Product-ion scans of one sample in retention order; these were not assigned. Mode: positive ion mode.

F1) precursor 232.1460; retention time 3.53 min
m/z	интенсивность (%)
104.0472	18
130.0665	9
134.0657	18
144.0760	15
146.0592	41
147.0758	41
159.0672	9
174.0426	10
175.0654	100
176.0677	57
177.0744	15
186.0858	16
188.0716	24
230.1801	10

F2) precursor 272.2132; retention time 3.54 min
m/z	интенсивность (%)
84.0781	13
116.0444	9
130.0665	24
144.0454	9
146.0612	11
157.0878	11
158.0639	13
159.0700	94
160.0704	14
161.0751	9
168.0867	20
170.0836	16
172.0840	33
174.0562	14
175.0615	25
182.0709	13
184.0753	75
185.0854	24
187.1107	18
198.0948	17
200.0979	12
222.1261	16
230.1581	8
256.1637	18
270.1868	100

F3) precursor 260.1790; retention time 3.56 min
m/z	интенсивность (%)
105.0314	2
117.0561	3
118.0651	3
120.0821	3
130.0667	2
134.0585	7
146.0615	16
147.0699	24
148.0742	3
158.0581	7
159.0723	23
160.0688	5
161.0673	2
162.0609	9
168.1156	2
172.0763	8
173.0842	10
174.0572	2
175.0652	100
176.0693	23
183.0702	4
184.0800	3
186.0902	17
187.0992	7
188.0709	30
189.0788	8
190.1223	2
198.0917	7
202.1176	2
213.1191	2
214.1253	3
226.1228	5
242.1550	2
244.1342	3
258.1512	5

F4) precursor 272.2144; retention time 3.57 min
m/z	интенсивность (%)
123.1183	9
141.0701	8
144.0873	9
146.0646	6
159.0714	68
160.0739	8
168.0826	12
172.0735	15
173.0772	15
175.0647	8
183.0616	8
184.0784	100
185.0857	26
186.0865	19
187.0936	8
188.0728	28
191.0550	9
196.0919	9
198.0874	9
199.1024	11
200.1019	8
214.1532	9
215.1338	7
217.1015	8
243.1492	8
256.1728	6
270.1912	98

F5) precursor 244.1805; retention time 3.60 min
m/z	интенсивность (%)
146.0646	8
154.0670	14
156.0910	7
158.0562	15
159.0715	100
160.0722	10
172.0836	36
173.0818	10
174.0597	10
175.0616	13
184.0766	26
185.0884	11
186.0663	5
187.0587	12
200.1044	9
202.1085	10
226.1509	11
229.1153	8
242.1563	14

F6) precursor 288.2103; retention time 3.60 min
m/z	интенсивность (%)
120.0821	13
130.0740	13
138.0582	13
144.0839	9
147.0727	13
148.0587	12
156.0910	9
158.0642	11
159.0698	41
162.0510	12
170.0467	9
172.0753	40
173.0907	10
174.0513	27
175.0653	33
176.0730	13
184.0834	25
185.0885	12
186.0899	35
188.0979	13
197.0823	12
198.0918	33
199.0934	20
200.0659	12
209.2198	15
214.0786	17
216.1259	10
227.1322	19
230.1294	13
240.1372	12
254.1643	17
258.1762	13
269.1749	9
270.1885	88
271.1969	13
286.1797	100

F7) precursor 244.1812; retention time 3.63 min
m/z	интенсивность (%)
120.0752	13
129.0656	13
130.0694	25
133.0495	12
146.0598	24
147.0679	9
159.0706	100
160.0717	30
161.0756	14
162.0559	14
168.0793	14
172.0768	50
173.0749	18
174.0515	14
175.0639	55
182.0972	16
183.0704	13
184.0766	23
185.0875	16
186.0918	26
188.0803	12
200.1112	9
229.1831	12
231.1558	14
242.1538	33

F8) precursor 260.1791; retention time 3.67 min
m/z	интенсивность (%)
104.0476	2
130.0626	6
133.0570	4
144.0445	3
146.0632	16
147.0695	19
148.0772	3
156.0801	2
158.0633	8
159.0704	29
160.0746	6
162.0592	10
172.0778	9
173.0794	5
174.0537	4
175.0647	100
176.0681	23
184.0772	5
186.0898	18
188.0733	22
198.0972	5
200.0731	2
202.0898	2
258.1575	8

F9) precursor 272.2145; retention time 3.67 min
m/z	интенсивность (%)
115.0719	12
120.0823	7
130.0650	6
144.0842	10
147.0835	8
158.0645	9
159.0698	52
160.0717	9
162.0479	7
169.0843	19
170.0637	8
172.0772	53
173.0826	24
175.0635	41
183.0706	6
184.0791	84
185.0842	48
186.0663	19
197.0992	9
198.0968	7
199.0938	5
204.0254	7
270.1864	100

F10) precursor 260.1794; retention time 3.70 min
m/z	интенсивность (%)
92.0675	4
130.0708	4
133.0518	2
145.0538	3
146.0607	15
147.0694	21
158.0647	4
159.0708	33
160.0755	7
162.0585	10
172.0774	7
173.0831	2
174.0529	5
175.0652	100
176.0706	9
184.0791	4
186.0881	16
187.0928	3
188.0711	19
189.0764	3
193.8050	3
198.0917	6
200.1050	3
202.0911	3
255.9562	2
258.1599	6

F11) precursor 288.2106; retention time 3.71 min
m/z	интенсивность (%)
146.0608	29
147.0626	10
155.0657	9
158.0563	7
159.0686	100
160.0740	34
161.0836	12
162.0654	11
172.0813	39
174.0599	7
175.0614	53
176.0670	9
183.0653	15
184.0791	32
186.0838	22
187.0502	15
188.0803	15
198.0956	61
199.0977	16
201.0771	13
212.1091	6
214.1264	21
226.1249	9
227.1228	11
240.1374	12
242.1566	9
244.1643	8
270.1886	52
271.1835	37
272.1638	8
286.1831	67

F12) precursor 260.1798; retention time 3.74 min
m/z	интенсивность (%)
105.0512	2
116.0540	2
117.0564	2
118.0653	2
120.0458	4
130.0673	7
132.0769	2
144.0485	2
145.9801	2
146.0620	20
147.0700	19
148.0689	2
158.0665	12
159.0709	57
160.0723	9
162.0588	24
163.0629	3
170.0636	2
171.9891	2
172.0776	18
173.0813	6
174.0572	3
175.0660	100
176.0683	19
177.0539	2
185.0845	4
186.0903	19
187.0928	5
188.0724	25
189.0817	7
198.0930	2
200.1020	4
212.1065	4
214.1217	2
242.1513	2
258.1703	3

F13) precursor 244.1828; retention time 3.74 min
m/z	интенсивность (%)
70.0706	3
130.0669	6
131.0720	6
132.0809	3
141.0325	3
145.0574	3
147.0757	3
158.0679	5
159.0723	100
160.0762	11
162.0629	8
167.0845	3
172.0777	25
173.0782	5
175.0705	5
184.0750	25
185.0854	9
186.0847	11
188.2115	5
197.1022	3
242.1553	16

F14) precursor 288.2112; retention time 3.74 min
m/z	интенсивность (%)
116.0517	13
140.0427	10
146.0648	12
147.0757	11
158.0564	13
159.0684	62
160.0751	64
162.0641	14
175.0774	21
176.0723	11
177.0580	19
178.0602	13
183.0683	13
184.0757	58
185.0845	38
186.0639	34
188.0764	19
198.1024	25
199.0999	14
200.1021	24
202.0863	10
212.1065	12
219.0880	13
226.1059	14
228.8456	10
248.1546	15
268.1828	17
270.1840	71
271.1906	15
272.1633	15
286.1799	100

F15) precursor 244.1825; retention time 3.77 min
m/z	интенсивность (%)
101.9580	2
104.0474	3
130.0086	4
130.0668	3
144.0457	3
145.0535	3
146.0584	8
147.0678	3
158.0673	7
159.0685	100
160.0735	23
162.0558	2
168.0773	4
172.0775	27
173.0831	7
175.0644	7
176.0669	4
184.0723	15
185.0814	6
186.0751	3
188.0714	3
198.0965	3
200.9324	3
202.0905	4
228.0404	2
242.1526	8

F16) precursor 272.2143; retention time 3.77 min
m/z	интенсивность (%)
144.0457	5
145.0726	5
146.1032	3
147.0832	3
159.0693	100
160.0734	14
162.0477	3
168.0865	9
170.0884	5
172.0747	31
173.0857	4
174.0894	4
175.0662	12
176.0584	4
184.0773	45
185.0813	30
186.0872	16
187.0898	5
188.0714	5
198.0898	11
199.0575	5
212.1155	3
214.1347	3
228.1560	4
256.1702	4
270.1859	71
270.2846	3

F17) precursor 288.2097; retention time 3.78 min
m/z	интенсивность (%)
116.0516	6
120.0821	11
134.0586	8
142.0636	8
145.0573	7
146.0569	10
158.0590	36
159.0670	57
160.0679	12
161.0836	6
172.0785	18
173.0753	11
174.0514	9
175.0581	43
176.0584	14
183.0685	17
184.0753	36
185.0817	19
186.0900	25
188.0714	28
189.0798	18
196.0742	8
197.0930	8
198.0915	31
199.1003	9
200.0787	6
201.0770	11
212.1062	15
214.0881	6
226.1248	11
242.1565	8
244.1741	8
268.1664	10
270.1853	100
271.1928	16
286.1794	93

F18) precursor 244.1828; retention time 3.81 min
m/z	интенсивность (%)
77.0322	5
104.0537	5
121.0547	7
130.0625	5
132.0805	4
137.0787	6
147.0675	5
154.0589	5
156.0829	3
158.0639	3
159.0691	100
160.0804	9
168.0777	5
172.0786	46
172.8422	3
173.0827	14
174.0775	2
175.0589	7
184.0772	18
185.0862	25
186.0801	7
188.0711	10
197.0836	5
199.1021	3
201.0675	5
202.0811	4
242.1548	20

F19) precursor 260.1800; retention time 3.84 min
m/z	интенсивность (%)
120.0469	3
130.0677	5
146.0616	12
147.0693	23
148.0692	3
158.0606	10
159.0693	77
160.0702	9
162.0590	19
172.0780	23
173.0856	3
175.0656	100
176.0704	11
177.0743	2
184.0749	5
186.0908	27
187.0899	2
188.0720	24
189.0750	5
198.0911	5
202.0873	5
214.1238	6
242.1589	3
258.1584	6

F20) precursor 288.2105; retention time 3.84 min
m/z	интенсивность (%)
130.0665	2
158.0639	4
159.0717	36
160.0805	4
162.0563	7
172.0777	16
173.0842	2
175.0668	7
176.0697	2
183.0711	9
184.0784	8
185.0899	2
186.0591	6
188.0690	7
198.0942	11
199.1006	4
268.1819	2
270.1867	100
271.1897	22
272.1945	5
286.1793	16

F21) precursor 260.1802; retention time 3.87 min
m/z	интенсивность (%)
130.0674	4
144.0474	4
146.0617	15
147.0700	21
148.0756	4
158.0620	10
159.0702	45
160.0719	9
162.0575	17
172.0757	12
173.0833	5
175.0647	100
176.0702	12
183.0730	3
184.0758	6
185.0806	3
186.0891	23
187.0979	3
188.0726	28
189.0769	7
198.0927	11
199.1016	4
200.1060	5
201.1127	2
258.1512	8

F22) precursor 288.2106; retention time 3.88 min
m/z	интенсивность (%)
104.0537	6
118.0649	6
133.0639	5
145.0570	6
146.0566	8
147.0743	8
158.0623	6
159.0691	53
160.0747	20
162.0552	14
168.0823	6
172.0782	28
172.9093	3
173.0898	6
175.0646	44
176.0632	5
177.0691	4
184.0761	15
185.0792	9
186.0576	24
188.0750	16
189.0763	8
192.0869	4
198.0929	28
199.1067	8
200.0950	4
201.0765	4
202.0810	8
203.0880	6
212.1010	4
215.0773	3
226.1243	4
228.1415	6
270.1848	100
271.1857	18
286.1788	55

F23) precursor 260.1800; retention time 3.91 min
m/z	интенсивность (%)
120.0479	3
130.0670	6
133.0543	4
146.0626	12
147.0699	23
158.0620	9
159.0698	35
160.0744	6
162.0574	12
172.0771	14
173.0836	4
174.0586	3
175.0648	100
176.0680	12
183.0694	2
184.0766	8
186.0904	12
188.0723	31
189.0764	8
198.0918	4
199.0981	2
200.1084	2
212.1094	3
258.1525	6

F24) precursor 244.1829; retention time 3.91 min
m/z	интенсивность (%)
95.0885	2
101.9515	2
120.0401	3
130.0647	5
146.0645	3
158.0674	5
159.0694	100
160.0753	15
161.0775	7
168.0829	8
172.0781	48
173.0875	5
174.0888	3
175.0697	7
180.9891	2
183.0702	2
184.0769	33
185.0826	23
186.0856	9
187.0685	3
196.0651	2
210.2536	3
213.0726	3
216.1915	3
228.1322	2
242.1568	41

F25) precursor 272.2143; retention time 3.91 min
m/z	интенсивность (%)
105.0314	3
118.0582	4
123.1183	3
133.0567	4
145.0641	4
146.0595	7
159.0711	65
159.8078	3
160.0711	18
168.0832	15
169.0839	2
170.0550	3
172.0762	41
173.0818	14
173.1862	4
175.0667	7
177.0492	3
183.0737	5
184.0769	60
185.0840	60
186.0903	23
187.0936	7
188.0713	5
189.0866	3
194.0533	3
196.0830	5
198.0927	4
200.0702	4
201.0829	4
210.0873	4
212.1154	3
214.1238	7
228.1611	5
242.1365	2
270.1867	100

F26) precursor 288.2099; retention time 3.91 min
m/z	интенсивность (%)
101.0269	7
145.0648	6
146.0601	10
147.0703	17
154.0637	10
158.0619	26
159.0697	72
160.0762	17
162.0567	8
163.0552	8
164.0334	6
171.0666	9
172.0726	16
173.0818	8
175.0634	93
176.0699	11
177.0831	7
182.1037	7
183.0603	10
184.0808	23
185.0851	8
186.0896	30
187.0587	17
188.0764	32
198.0937	38
199.0941	10
200.0965	12
202.0857	8
210.0873	6
212.1154	8
230.0327	6
231.1070	6
257.1095	9
259.1165	5
270.1952	7
286.1815	100

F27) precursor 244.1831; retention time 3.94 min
m/z	интенсивность (%)
130.0668	4
158.0619	3
159.0703	100
160.0734	9
172.0772	27
173.0820	8
184.0768	15
185.0830	10
242.1553	10

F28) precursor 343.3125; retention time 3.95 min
m/z	интенсивность (%)
183.1788	10
220.2120	7
239.1409	5
240.2323	100
241.2367	20
242.2389	7
244.1721	15
246.1803	7
260.1747	5
275.2535	9

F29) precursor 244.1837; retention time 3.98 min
m/z	интенсивность (%)
130.0701	3
158.0677	3
159.0708	100
160.0726	21
172.0777	31
173.0842	6
174.0867	2
186.0591	7

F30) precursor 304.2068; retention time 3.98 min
m/z	интенсивность (%)
120.0473	5
130.0697	6
132.0516	5
144.0458	7
145.0574	8
154.0751	3
158.0622	8
159.0656	16
161.0756	4
162.0559	10
163.0717	5
170.0968	4
172.0739	4
175.0638	16
176.0726	10
183.0618	3
184.0775	23
185.0767	5
186.0568	10
188.0628	3
190.9584	3
193.0515	4
197.0842	5
198.0876	17
202.0907	4
203.0977	3
210.0968	4
212.1104	5
216.1074	3
226.1345	4
240.1302	5
284.1601	4
286.1833	100
287.1852	29
288.1869	4
304.2032	18

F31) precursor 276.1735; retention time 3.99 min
m/z	интенсивность (%)
130.0668	6
146.0647	4
147.0712	13
159.0699	4
162.0490	4
171.0958	6
174.0563	8
175.0625	44
176.0715	9
178.0516	4
188.0743	9
189.0869	7
200.1112	6
202.0846	11
203.0977	5
230.1297	7
236.0462	7
273.2040	18
274.0695	4
274.1806	100

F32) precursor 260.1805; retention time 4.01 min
m/z	интенсивность (%)
130.0683	6
144.0457	3
146.0619	15
147.0696	24
158.0615	9
159.0700	66
160.0738	10
162.0569	22
172.0777	18
173.0835	5
174.0639	2
175.0649	100
176.0688	15
186.0923	30
187.0944	3
188.0727	18
189.0784	6
200.1072	5
214.1243	4
258.1596	4

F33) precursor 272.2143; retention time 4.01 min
m/z	интенсивность (%)
81.9644	4
105.0575	2
119.0714	3
120.0471	3
123.1254	3
130.0739	4
132.0834	3
136.1179	3
139.0485	3
145.0437	4
146.0653	5
158.0625	7
159.0691	87
160.0749	9
162.0577	3
167.0759	2
168.0877	6
169.0922	3
170.0583	3
171.0789	2
172.0794	55
173.0836	14
174.0765	3
175.0648	11
184.0780	42
185.0834	41
186.0880	13
187.0960	4
198.0923	7
199.1057	5
200.1101	5
214.1185	3
215.1431	2
216.1821	2
270.1872	100

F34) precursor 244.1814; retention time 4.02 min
m/z	интенсивность (%)
146.0593	20
155.1290	15
159.0712	100
160.0738	12
170.0550	14
172.0730	32
173.0688	12
175.0533	18
186.0647	29
187.0500	14
188.0713	13
197.0660	12
202.0994	11
242.1521	13

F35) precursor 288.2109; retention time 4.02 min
m/z	интенсивность (%)
104.0538	9
116.0498	7
130.0667	11
132.0514	9
139.0636	7
144.0456	7
146.0641	30
147.0700	24
156.0797	7
158.0641	25
159.0698	63
160.0788	17
162.0558	10
170.0965	9
171.0789	7
172.0784	29
175.0649	58
176.0651	39
183.0669	13
184.0748	57
186.0630	12
187.0715	7
188.0714	32
189.0779	7
190.0783	6
197.0749	10
198.0917	26
199.0981	20
200.0652	7
201.0834	11
212.1090	10
240.1472	6
241.1485	8
270.1925	8
278.9241	9
286.1829	100

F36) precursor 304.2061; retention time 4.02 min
m/z	интенсивность (%)
69.0710	4
99.0000	4
132.0074	4
134.0806	3
145.0572	5
146.0614	3
147.0677	4
158.0585	7
159.0689	24
160.0738	6
162.0556	4
172.0724	5
174.0596	5
175.0638	15
176.0723	4
177.0790	2
179.0564	6
183.0702	3
184.0708	5
186.0923	6
188.0668	5
189.0691	5
198.0886	15
202.0813	3
210.0965	3
212.0716	4
214.0879	3
216.0982	3
240.1371	4
251.1148	3
254.1643	3
284.1753	3
286.1798	100
287.1823	14
288.1859	4
302.1703	4

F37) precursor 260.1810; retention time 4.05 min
m/z	интенсивность (%)
120.0460	2
130.0671	5
144.0470	6
145.0498	3
146.0621	17
147.0694	23
158.0620	16
159.0698	100
160.0723	16
162.0564	26
163.0593	3
172.0776	28
173.0819	6
174.0584	3
175.0648	93
176.0679	15
186.0915	48
187.0951	6
188.0715	23
189.0773	5
200.1081	4
214.1257	6
242.1549	2

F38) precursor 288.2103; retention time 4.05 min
m/z	интенсивность (%)
92.0429	7
116.0570	6
144.0914	5
145.0571	5
146.0594	23
147.0740	29
158.0604	9
159.0688	40
160.0760	13
162.0585	18
172.0841	15
173.0854	7
174.0521	6
175.0649	52
176.0694	12
177.0571	6
178.0598	8
183.0673	9
184.0784	12
185.0851	7
186.0706	10
187.0655	5
188.0719	7
189.0818	7
198.0944	56
199.0970	17
200.0783	12
202.0801	14
212.1060	8
214.1158	7
216.1163	6
226.1270	13
240.1469	6
242.1562	6
270.2005	6
286.1831	100

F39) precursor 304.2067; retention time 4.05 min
m/z	интенсивность (%)
106.0659	6
137.0713	7
146.0593	13
156.0432	7
158.0641	6
159.0706	13
166.0147	9
175.0612	50
176.0728	16
185.0763	6
186.0530	21
188.0693	15
200.0657	13
201.0811	7
202.0915	13
214.0785	6
256.1291	6
284.1722	8
285.2184	6
286.1818	100
287.1841	32

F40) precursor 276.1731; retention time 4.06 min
m/z	интенсивность (%)
133.0934	8
144.0838	7
146.0596	12
147.0702	19
159.0708	21
160.0495	6
162.0464	6
163.1202	6
164.0659	11
172.0723	8
173.0821	11
174.0898	5
175.0637	58
176.0683	8
178.0532	9
180.0812	6
188.0666	11
189.0778	6
200.0805	6
202.0880	34
203.0882	5
206.0785	6
211.1324	6
215.0869	7
216.1257	8
236.1632	6
242.1661	8
251.1248	8
273.2004	15
273.8743	3
274.1840	100

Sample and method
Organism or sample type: Pseudomonas aeruginosa
Instrument: microTOF LC
Run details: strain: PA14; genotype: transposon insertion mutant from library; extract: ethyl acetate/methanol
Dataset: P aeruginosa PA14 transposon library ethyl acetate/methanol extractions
